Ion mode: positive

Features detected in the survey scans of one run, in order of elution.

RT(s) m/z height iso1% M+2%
21 203.054 5.0e4 - -
21 156.076 3.7e4 - -
21 358.189 3.6e4 - -
21 110.071 3.1e4 - -
21 511.908 3.0e4 - -
21 495.933 2.8e4 - -
21 332.959 2.6e4 - -
21 369.030 2.4e4 - -
21 280.095 1.5e4 - -
21 399.151 1.4e4 - -
21 658.907 1.3e4 - -
21 350.930 1.3e4 - -
21 137.070 1.3e4 - -
21 374.097 1.2e4 20 -
21 473.946 1.1e4 - -
21 513.905 1.0e4 - -
21 336.951 7.4e3 - -
21 290.150 7.1e3 - -
21 353.054 6.7e3 - -
22 291.133 6.7e4 - -
22 184.319 5.4e4 - -
22 539.027 4.1e4 - -
22 773.086 3.5e4 - -
22 414.003 3.4e4 - -
22 124.999 2.2e4 - -
22 435.991 2.1e4 - -
22 451.966 1.6e4 - -
22 430.009 1.4e4 - -
22 288.986 9.7e3 - -
22 398.033 9.5e3 - -
22 775.080 8.9e3 - -
22 310.975 8.8e3 - -
22 848.999 8.4e3 - -
22 163.974 7.3e3 - -
22 527.075 7.9e4 13 7
22 284.081 6.6e4 - -
22 148.060 6.6e4 - -
22 511.103 4.1e4 13 -
22 126.022 3.8e4 - -
22 159.076 3.6e4 - -
22 298.995 3.4e4 - -
22 84.044 2.4e4 - -
22 344.086 1.7e4 - -
22 340.023 8.3e3 - -
22 386.962 8.2e3 - -
22 652.086 6.7e3 - -
22 270.064 6.6e3 - -
22 381.082 8.6e4 11 7
22 365.107 4.3e4 - -
22 283.020 1.8e4 - -
22 322.037 8.8e3 - -
22 334.038 7.9e3 - -
22 129.065 3.4e4 - -
22 114.065 2.3e4 - -
22 261.104 9.0e3 - -
22 254.069 6.9e3 - -
23 90.054 9.3e4 3 -
23 287.246 9.2e4 13 -
23 146.117 5.6e4 - -
23 449.081 4.8e4 13 9
23 264.121 4.2e4 - -
23 543.138 1.8e4 18 13
23 204.152 1.5e4 - -
23 228.978 9.2e3 - -
23 503.008 8.0e3 - -
23 116.071 6.9e4 4 -
23 705.193 5.6e4 21 12
23 298.055 4.2e4 - -
23 427.310 2.1e4 - -
23 274.093 1.6e4 - -
23 332.096 1.2e4 - -
23 329.194 1.1e4 - -
23 488.261 9.0e3 - -
23 102.091 4.1e4 - -
23 247.044 3.8e4 - -
23 517.267 3.3e4 24 -
23 689.217 2.7e4 21 -
23 362.017 2.4e4 - -
23 343.211 1.7e4 18 -
23 851.272 1.4e4 31 -
23 371.113 1.2e4 - -
23 272.173 9.4e3 - -
23 317.195 8.3e3 - -
23 374.217 7.4e3 - -
24 160.134 5.2e4 7 -
24 136.062 5.0e4 - -
24 112.049 2.5e4 - -
24 364.066 2.5e4 - -
24 188.127 2.3e4 - -
24 867.246 2.3e4 30 -
24 176.038 1.8e4 - -
24 152.056 1.7e4 - -
24 386.030 1.4e4 - -
24 137.046 1.4e4 - -
24 346.041 1.3e4 - -
24 363.002 1.3e4 - -
24 327.070 1.1e4 - -
24 347.029 1.1e4 - -
24 499.121 9.6e3 - -
24 330.063 8.8e3 - -
